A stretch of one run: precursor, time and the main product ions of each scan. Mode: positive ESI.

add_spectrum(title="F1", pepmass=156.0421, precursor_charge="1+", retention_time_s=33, peak_mz=[55.9350, 72.9377, 74.0970, 90.9482, 113.9639, 115.9643, 128.9507, 130.0627, 131.9742, 156.0419], rel_int=[2, 13, 20, 5, 15, 5, 2, 9, 10, 100])

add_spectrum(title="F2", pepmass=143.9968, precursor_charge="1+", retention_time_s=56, peak_mz=[56.9655, 84.9602, 97.0080, 102.9706, 120.0235, 120.9810, 121.9663, 122.0193, 134.0124], rel_int=[3, 73, 7, 21, 12, 7, 5, 100, 3])

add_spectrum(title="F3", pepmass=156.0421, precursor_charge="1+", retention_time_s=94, peak_mz=[55.9350, 72.9377, 74.0971, 90.9482, 113.9639, 115.9644, 128.9506, 130.0627, 131.9741, 156.0420], rel_int=[2, 8, 15, 4, 10, 3, 2, 10, 6, 100])

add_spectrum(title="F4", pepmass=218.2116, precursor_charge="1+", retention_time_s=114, peak_mz=[88.0760, 152.9086, 194.9426, 212.9514, 218.2113], rel_int=[8, 5, 15, 11, 100])

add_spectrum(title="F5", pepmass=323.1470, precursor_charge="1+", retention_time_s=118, peak_mz=[98.1127, 107.1424, 179.0214, 235.1302, 269.2489, 323.1464], rel_int=[7, 5, 6, 12, 6, 100])

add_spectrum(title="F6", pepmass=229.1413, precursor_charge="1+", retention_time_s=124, peak_mz=[67.0550, 70.0658, 72.0813, 81.0702, 109.1013, 123.1168, 125.0959, 189.1116, 212.2372, 229.1410], rel_int=[4, 3, 6, 3, 6, 3, 6, 4, 3, 100])

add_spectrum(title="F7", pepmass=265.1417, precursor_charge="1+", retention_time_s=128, peak_mz=[95.0859, 109.0648, 121.1015, 123.0804, 137.0963, 159.1167, 161.0958, 205.1220, 219.1382, 265.1410], rel_int=[7, 7, 8, 9, 7, 9, 7, 7, 8, 100])

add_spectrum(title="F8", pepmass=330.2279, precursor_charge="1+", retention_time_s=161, peak_mz=[153.0032, 155.0189, 171.0138, 172.0137, 221.1020, 223.1178, 239.1126, 307.2115], rel_int=[11, 19, 100, 5, 5, 10, 34, 18])

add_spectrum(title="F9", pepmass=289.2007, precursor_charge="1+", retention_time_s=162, peak_mz=[57.0706, 71.0862, 85.1017, 118.1226, 153.0032, 155.0188, 171.0138, 172.0131, 223.1181, 239.1125], rel_int=[13, 10, 6, 4, 10, 18, 100, 6, 5, 19])

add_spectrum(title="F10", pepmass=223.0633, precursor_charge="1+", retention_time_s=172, peak_mz=[52.7997, 69.6249, 70.2085, 103.1645, 125.5374, 133.5084, 160.9522, 164.2003, 174.4315, 223.0635], rel_int=[25, 27, 28, 28, 30, 32, 34, 32, 27, 100])

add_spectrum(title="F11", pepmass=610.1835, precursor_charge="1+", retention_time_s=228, peak_mz=[73.0475, 91.0579, 167.0558, 209.1176, 237.1119, 238.1150, 239.0948, 285.0096, 299.0616, 355.0697], rel_int=[32, 86, 27, 49, 44, 31, 60, 39, 38, 100])

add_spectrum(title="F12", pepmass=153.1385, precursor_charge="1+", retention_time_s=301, peak_mz=[88.0056, 89.0023, 98.0074, 112.0185, 153.1384], rel_int=[9, 13, 9, 8, 100])

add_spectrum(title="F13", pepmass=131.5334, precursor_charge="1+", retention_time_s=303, peak_mz=[62.9298, 88.0048, 89.0024, 97.0100, 98.0077, 103.9561, 115.9642, 117.9600, 121.9664], rel_int=[100, 53, 8, 49, 15, 9, 18, 6, 87])

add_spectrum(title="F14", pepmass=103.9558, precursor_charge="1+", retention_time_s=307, peak_mz=[53.1196, 60.0815, 62.2429, 62.9298, 69.5268, 85.7286, 87.6546], rel_int=[4, 3, 3, 100, 4, 4, 4])

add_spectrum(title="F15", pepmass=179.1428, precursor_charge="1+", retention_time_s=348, peak_mz=[96.9382, 132.9588, 137.9641, 138.0910, 138.1024, 141.9591, 142.9673, 155.9746, 156.9746, 179.1426], rel_int=[7, 13, 7, 6, 10, 10, 6, 85, 8, 100])

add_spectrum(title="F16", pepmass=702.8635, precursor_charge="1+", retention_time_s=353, peak_mz=[59.9775, 90.9770, 158.9639, 203.0201, 226.9511, 294.9372, 362.9268, 430.9130, 474.5488, 647.6856], rel_int=[3, 39, 55, 4, 100, 4, 9, 6, 5, 4])

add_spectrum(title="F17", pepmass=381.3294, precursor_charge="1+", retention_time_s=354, peak_mz=[129.0480, 145.0426, 161.8731, 220.0008, 223.7504, 247.2135, 381.3280], rel_int=[17, 25, 5, 5, 4, 5, 100])

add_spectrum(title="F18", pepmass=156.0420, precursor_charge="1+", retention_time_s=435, peak_mz=[55.9351, 72.9377, 74.0970, 90.9481, 113.9638, 115.9642, 130.0627, 131.9743, 133.9740, 156.0420], rel_int=[3, 25, 17, 9, 29, 6, 11, 22, 2, 100])

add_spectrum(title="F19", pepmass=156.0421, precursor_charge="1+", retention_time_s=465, peak_mz=[55.9351, 72.9378, 74.0970, 90.9483, 108.9589, 113.9639, 115.9644, 130.0631, 131.9743, 156.0420], rel_int=[2, 20, 15, 8, 2, 28, 5, 10, 19, 100])

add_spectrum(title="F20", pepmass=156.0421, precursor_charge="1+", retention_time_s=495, peak_mz=[72.9377, 74.0970, 90.9480, 113.9638, 115.9642, 130.0626, 131.9744, 133.9744, 144.9658, 156.0420], rel_int=[18, 16, 8, 30, 4, 14, 18, 3, 3, 100])

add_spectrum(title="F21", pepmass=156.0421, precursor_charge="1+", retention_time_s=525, peak_mz=[72.9377, 74.0970, 90.9483, 108.9588, 113.9639, 115.9642, 130.0632, 131.9744, 133.9748, 156.0420], rel_int=[16, 16, 9, 3, 25, 5, 11, 17, 4, 100])

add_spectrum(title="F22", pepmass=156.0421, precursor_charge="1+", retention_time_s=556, peak_mz=[72.9377, 74.0971, 90.9481, 113.9640, 115.9641, 130.0628, 131.9741, 132.9771, 133.9744, 156.0419], rel_int=[17, 16, 8, 26, 7, 14, 17, 2, 2, 100])

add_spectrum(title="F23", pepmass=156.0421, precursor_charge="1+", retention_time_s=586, peak_mz=[55.9352, 72.9378, 74.0970, 90.9481, 113.9638, 115.9642, 130.0630, 131.9743, 133.9747, 156.0420], rel_int=[3, 17, 15, 7, 25, 6, 10, 15, 3, 100])

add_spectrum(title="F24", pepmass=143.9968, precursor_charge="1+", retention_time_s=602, peak_mz=[56.9655, 79.0183, 84.9602, 88.0236, 97.0079, 102.9706, 120.0238, 120.9811, 121.9662, 122.0193], rel_int=[5, 10, 72, 12, 8, 18, 9, 10, 16, 100])

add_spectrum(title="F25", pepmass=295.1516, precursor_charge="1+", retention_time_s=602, peak_mz=[67.0158, 152.9520, 237.1100, 268.9442, 295.1511], rel_int=[5, 7, 25, 8, 100])

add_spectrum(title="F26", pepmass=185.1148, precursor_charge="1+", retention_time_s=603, peak_mz=[79.0216, 84.9602, 93.0370, 95.0159, 102.9705, 121.1016, 143.9967, 162.0073, 163.1146, 185.1149], rel_int=[11, 85, 14, 10, 20, 9, 11, 31, 30, 100])

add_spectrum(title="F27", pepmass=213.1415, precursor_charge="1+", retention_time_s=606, peak_mz=[100.1031, 124.0778, 129.0480, 131.0268, 145.0425, 149.9405, 179.1003, 195.1306, 197.1095, 213.1416], rel_int=[3, 3, 19, 5, 35, 7, 5, 14, 7, 100])

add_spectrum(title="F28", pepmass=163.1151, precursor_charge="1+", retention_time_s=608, peak_mz=[72.9376, 79.0215, 90.9482, 93.0372, 95.0166, 100.0245, 113.9638, 131.9744, 139.9823, 163.1124], rel_int=[32, 29, 12, 17, 12, 32, 100, 65, 25, 19])

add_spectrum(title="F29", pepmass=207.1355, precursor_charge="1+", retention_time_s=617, peak_mz=[84.9601, 102.9702, 115.9644, 133.9750, 149.0597, 165.1130, 184.0017, 207.1355], rel_int=[12, 4, 22, 10, 5, 4, 5, 100])

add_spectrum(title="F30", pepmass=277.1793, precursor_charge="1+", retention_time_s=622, peak_mz=[57.0042, 57.0706, 179.1066, 222.7757, 235.1688, 236.1721, 277.1787], rel_int=[5, 8, 10, 6, 65, 8, 100])

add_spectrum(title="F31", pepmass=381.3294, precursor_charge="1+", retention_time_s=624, peak_mz=[129.0477, 133.1579, 134.1260, 145.0425, 363.3191, 381.3288], rel_int=[15, 4, 5, 27, 7, 100])

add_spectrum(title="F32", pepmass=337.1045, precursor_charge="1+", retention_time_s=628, peak_mz=[66.0663, 240.8598, 259.9573, 283.8262, 337.1049], rel_int=[3, 4, 5, 5, 100])

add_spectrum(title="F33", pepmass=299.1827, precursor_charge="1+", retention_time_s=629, peak_mz=[65.0559, 71.9373, 192.0696, 225.9656, 239.2339, 253.1772, 282.2788, 299.1824], rel_int=[1, 2, 2, 2, 2, 8, 15, 100])

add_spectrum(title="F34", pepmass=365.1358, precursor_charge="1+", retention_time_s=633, peak_mz=[94.8912, 185.0421, 203.0523, 365.1402], rel_int=[6, 14, 21, 100])

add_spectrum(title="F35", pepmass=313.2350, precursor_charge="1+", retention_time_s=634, peak_mz=[57.0707, 60.0814, 63.9400, 110.9167, 125.9716, 155.8042, 223.9849, 313.2346], rel_int=[5, 6, 4, 3, 4, 3, 4, 100])

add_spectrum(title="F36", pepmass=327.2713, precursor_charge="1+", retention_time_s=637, peak_mz=[77.0059, 81.0705, 83.0860, 95.0163, 97.1017, 113.0265, 118.0316, 120.0883, 310.3100, 327.2752], rel_int=[11, 5, 4, 100, 5, 7, 5, 4, 11, 12])

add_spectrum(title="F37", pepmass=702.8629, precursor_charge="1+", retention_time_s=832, peak_mz=[90.9771, 156.0522, 158.9639, 226.9512, 294.9390, 362.9275, 496.9485], rel_int=[43, 3, 58, 100, 7, 15, 3])

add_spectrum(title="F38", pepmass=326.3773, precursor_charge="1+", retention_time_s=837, peak_mz=[80.9485, 180.8717, 220.0375, 261.8940, 326.3777], rel_int=[17, 6, 6, 9, 100])

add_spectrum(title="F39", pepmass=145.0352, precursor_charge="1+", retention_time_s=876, peak_mz=[84.9602, 97.0080, 121.9663, 122.0194, 145.0352], rel_int=[13, 8, 10, 100, 6])

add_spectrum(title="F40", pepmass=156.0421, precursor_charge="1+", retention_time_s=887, peak_mz=[72.9377, 74.0971, 90.9482, 108.9586, 113.9639, 114.9663, 115.9642, 130.0629, 131.9743, 156.0420], rel_int=[55, 13, 26, 9, 100, 9, 13, 10, 58, 92])

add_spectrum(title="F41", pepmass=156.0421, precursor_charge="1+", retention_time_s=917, peak_mz=[72.9378, 74.0971, 90.9481, 108.9586, 113.9639, 114.9660, 115.9641, 130.0632, 131.9743, 156.0420], rel_int=[27, 14, 14, 5, 41, 4, 7, 10, 28, 100])

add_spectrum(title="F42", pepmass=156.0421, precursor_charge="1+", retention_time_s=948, peak_mz=[72.9378, 74.0971, 90.9482, 113.9639, 114.9670, 115.9639, 130.0629, 131.9743, 133.9746, 156.0421], rel_int=[25, 14, 10, 39, 4, 7, 12, 23, 4, 100])

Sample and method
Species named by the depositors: Rattus norvegicus
Instrument: Q Exactive
Sample: method: wash method
Project: ONR Primary - Stool and Plasma
MassIVE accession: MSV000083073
